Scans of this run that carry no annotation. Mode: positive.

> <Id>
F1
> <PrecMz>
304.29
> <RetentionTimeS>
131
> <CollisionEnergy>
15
# m/z,rel_int
304.29,1.000
213.24,0.377
212.23,0.338
213.23,0.164
92.06,0.151
248.98,0.145
156.96,0.138
286.97,0.138
212.23,0.137
191.00,0.132
91.05,0.113
235.12,0.107
295.94,0.107
194.97,0.101

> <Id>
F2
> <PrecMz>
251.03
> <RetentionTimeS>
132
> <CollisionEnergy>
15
# m/z,rel_int
156.96,1.000
222.09,0.592
171.10,0.367

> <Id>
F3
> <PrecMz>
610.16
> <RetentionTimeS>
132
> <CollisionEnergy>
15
# m/z,rel_int
355.06,1.000
266.99,0.837
281.04,0.584
356.06,0.328
221.08,0.208
357.06,0.196
610.17,0.186
147.06,0.177
221.08,0.165
102.35,0.147
138.19,0.146
339.48,0.146
241.32,0.139
394.81,0.139

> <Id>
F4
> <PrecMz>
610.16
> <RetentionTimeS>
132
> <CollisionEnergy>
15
# m/z,rel_int
355.06,1.000
356.06,0.656
281.04,0.542
266.99,0.511
221.08,0.345
610.15,0.298
267.99,0.270
401.97,0.222
400.97,0.211
357.06,0.209
282.04,0.167
595.12,0.160
222.07,0.135
321.64,0.131

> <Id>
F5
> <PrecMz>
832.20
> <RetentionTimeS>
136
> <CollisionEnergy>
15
# m/z,rel_int
281.04,1.000
355.06,0.688
221.08,0.519
356.06,0.365
341.00,0.312
266.99,0.215
357.06,0.187
832.19,0.162
441.89,0.161
832.21,0.161
754.31,0.133
222.08,0.127
357.05,0.127
268.99,0.122

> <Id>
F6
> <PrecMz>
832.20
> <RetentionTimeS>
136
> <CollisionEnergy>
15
# m/z,rel_int
355.06,1.000
281.04,0.637
221.08,0.369
356.06,0.292
282.04,0.206
73.05,0.169
207.03,0.164
832.19,0.158
341.01,0.153
266.99,0.142
343.00,0.125
149.06,0.122
415.02,0.117
147.06,0.114

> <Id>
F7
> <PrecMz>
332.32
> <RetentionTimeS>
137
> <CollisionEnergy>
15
# m/z,rel_int
332.32,1.000
240.26,0.864
91.05,0.210
241.26,0.144
116.49,0.085
113.44,0.076
219.01,0.072
66.82,0.071
322.90,0.068
143.37,0.059
240.56,0.059
66.00,0.057
93.32,0.054
138.95,0.053

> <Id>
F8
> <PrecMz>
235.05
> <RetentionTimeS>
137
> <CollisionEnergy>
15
# m/z,rel_int
194.09,1.000
235.05,0.551
221.59,0.312
138.95,0.305
149.10,0.208
177.86,0.195
154.44,0.175
93.28,0.147
235.15,0.143
181.27,0.136
182.95,0.136
140.05,0.130
187.41,0.130
152.11,0.129

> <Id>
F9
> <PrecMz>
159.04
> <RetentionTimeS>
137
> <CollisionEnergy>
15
# m/z,rel_int
131.03,1.000
59.06,0.575
62.99,0.470
89.00,0.375

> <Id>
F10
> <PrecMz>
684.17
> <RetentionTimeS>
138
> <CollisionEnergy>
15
# m/z,rel_int
341.01,1.000
429.07,0.468
221.08,0.383
684.17,0.367
355.06,0.356
342.01,0.353
147.06,0.268
430.07,0.225
400.97,0.204
266.99,0.200
281.04,0.199
356.06,0.190
207.03,0.189
73.05,0.188

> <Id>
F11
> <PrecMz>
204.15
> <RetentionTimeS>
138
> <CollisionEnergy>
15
# m/z,rel_int
85.03,1.000
162.11,0.838
162.11,0.501
60.31,0.469
142.86,0.469
146.03,0.438

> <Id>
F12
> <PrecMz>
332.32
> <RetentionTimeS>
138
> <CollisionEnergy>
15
# m/z,rel_int
332.32,1.000
240.26,0.396
91.05,0.208
261.05,0.045
138.95,0.041
122.96,0.028
191.20,0.027
219.01,0.027
136.11,0.024
136.97,0.024
148.97,0.024
241.27,0.023
65.04,0.023
175.40,0.022

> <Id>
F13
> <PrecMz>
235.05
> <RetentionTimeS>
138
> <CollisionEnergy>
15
# m/z,rel_int
235.06,1.000
151.05,0.750
194.09,0.512
194.09,0.312
119.31,0.293
102.09,0.272
177.12,0.261
122.96,0.239
195.09,0.217
179.07,0.205
192.07,0.152

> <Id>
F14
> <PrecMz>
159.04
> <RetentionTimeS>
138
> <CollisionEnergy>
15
# m/z,rel_int
129.03,1.000
113.00,0.800

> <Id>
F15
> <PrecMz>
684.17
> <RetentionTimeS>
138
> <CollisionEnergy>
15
# m/z,rel_int
341.01,1.000
221.08,0.531
429.07,0.457
266.99,0.454
430.07,0.428
207.03,0.393
355.06,0.373
342.01,0.351
400.97,0.350
281.04,0.295
684.17,0.242
431.07,0.216
343.00,0.205
282.04,0.158

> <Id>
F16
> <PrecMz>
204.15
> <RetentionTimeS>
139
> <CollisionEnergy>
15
# m/z,rel_int
117.00,1.000
163.05,0.475
162.11,0.332
131.44,0.271
204.15,0.271
162.11,0.261

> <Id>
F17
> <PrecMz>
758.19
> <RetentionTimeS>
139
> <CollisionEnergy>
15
# m/z,rel_int
281.04,1.000
221.08,0.547
341.01,0.514
758.18,0.490
355.06,0.406
429.07,0.342
207.03,0.335
415.02,0.324
503.09,0.266
281.05,0.231
282.04,0.194
504.08,0.171
84.89,0.170
147.07,0.156

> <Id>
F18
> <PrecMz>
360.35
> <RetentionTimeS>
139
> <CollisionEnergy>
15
# m/z,rel_int
360.35,1.000
268.29,0.719
261.61,0.146
301.96,0.104
311.87,0.102
76.78,0.098
174.97,0.094
119.08,0.092
74.46,0.086
92.06,0.072
91.06,0.070
91.90,0.070
276.99,0.070
174.55,0.064

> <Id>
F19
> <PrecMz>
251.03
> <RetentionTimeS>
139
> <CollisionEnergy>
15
# m/z,rel_int
147.78,1.000
146.51,0.900
120.78,0.788
166.10,0.363
208.10,0.350
228.55,0.338
251.03,0.262
239.22,0.238
151.01,0.213
88.08,0.188

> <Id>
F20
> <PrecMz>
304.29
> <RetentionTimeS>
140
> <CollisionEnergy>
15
# m/z,rel_int
304.29,1.000
179.71,0.367
141.96,0.326
91.05,0.312
212.23,0.218
176.64,0.197
56.25,0.177
156.96,0.172
147.86,0.143
212.24,0.136
266.75,0.136
58.06,0.114
65.04,0.108
90.59,0.102

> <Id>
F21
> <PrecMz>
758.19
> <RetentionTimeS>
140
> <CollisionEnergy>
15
# m/z,rel_int
281.04,1.000
221.08,0.408
341.01,0.395
147.06,0.306
758.18,0.286
282.04,0.172
429.06,0.166
266.99,0.150
342.00,0.132
415.02,0.126
283.04,0.118
250.59,0.108
355.06,0.106
326.95,0.098

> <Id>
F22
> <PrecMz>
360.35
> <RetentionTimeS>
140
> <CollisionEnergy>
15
# m/z,rel_int
360.35,1.000
268.29,0.432
105.12,0.230
91.05,0.189
268.29,0.160
283.77,0.157
148.93,0.131
202.08,0.117
119.09,0.076
92.06,0.070
309.16,0.070
213.98,0.064
235.62,0.061
230.00,0.055

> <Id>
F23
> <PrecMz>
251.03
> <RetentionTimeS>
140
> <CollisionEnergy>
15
# m/z,rel_int
212.99,1.000
78.99,0.626
138.95,0.533
152.11,0.440
155.98,0.373
208.07,0.347
139.06,0.317
131.98,0.293
87.02,0.267
249.07,0.267
140.94,0.200
151.11,0.187

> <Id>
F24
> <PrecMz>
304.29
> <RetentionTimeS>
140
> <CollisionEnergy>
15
# m/z,rel_int
212.23,1.000
304.29,0.786
220.95,0.436
217.09,0.311
91.05,0.296
213.24,0.241
81.07,0.202
206.83,0.187
304.48,0.187
266.99,0.179
213.23,0.171
247.08,0.156
77.68,0.140
250.96,0.117

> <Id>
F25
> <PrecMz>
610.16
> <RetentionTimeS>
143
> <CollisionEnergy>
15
# m/z,rel_int
355.06,1.000
281.04,0.490
266.99,0.460
356.06,0.358
221.08,0.217
100.50,0.192
281.84,0.166
141.64,0.158
267.99,0.150
147.06,0.143
456.18,0.138
173.24,0.127
109.96,0.125
265.01,0.122

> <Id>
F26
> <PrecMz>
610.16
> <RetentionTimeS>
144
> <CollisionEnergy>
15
# m/z,rel_int
355.06,1.000
266.99,0.500
281.04,0.292
356.06,0.249
147.06,0.234
221.07,0.220
357.05,0.177
490.04,0.173
282.04,0.163
283.04,0.157
401.97,0.157
400.97,0.155
221.08,0.137
268.00,0.124

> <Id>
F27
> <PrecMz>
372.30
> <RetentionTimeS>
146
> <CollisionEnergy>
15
# m/z,rel_int
372.30,1.000
85.03,0.603
112.96,0.142
137.13,0.117
220.62,0.103
100.61,0.102
150.40,0.097
125.62,0.096
329.13,0.084
176.50,0.083
333.03,0.081
126.36,0.080
258.37,0.078
210.42,0.074

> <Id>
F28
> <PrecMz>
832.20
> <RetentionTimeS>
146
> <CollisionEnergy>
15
# m/z,rel_int
355.06,1.000
281.04,0.641
832.20,0.307
356.06,0.282
147.06,0.250
357.06,0.200
221.08,0.198
266.99,0.192
341.00,0.162
832.21,0.147
326.96,0.144
415.02,0.114
342.01,0.112
73.05,0.097

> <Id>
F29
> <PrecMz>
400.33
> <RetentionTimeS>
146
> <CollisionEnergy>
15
# m/z,rel_int
400.33,1.000
85.03,0.233
341.26,0.130
144.10,0.047
342.26,0.031
95.08,0.016
239.23,0.014
109.10,0.012
239.24,0.011
86.03,0.009
97.10,0.008
69.07,0.007
382.82,0.006
87.03,0.006

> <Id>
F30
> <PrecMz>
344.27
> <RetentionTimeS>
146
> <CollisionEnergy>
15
# m/z,rel_int
344.27,1.000
85.03,0.716
285.20,0.128
144.10,0.095
201.18,0.030
183.17,0.029
95.09,0.026
86.03,0.023
109.10,0.021
71.09,0.019
85.10,0.019
144.09,0.017

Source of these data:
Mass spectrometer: Waters SYNAPT G2-S
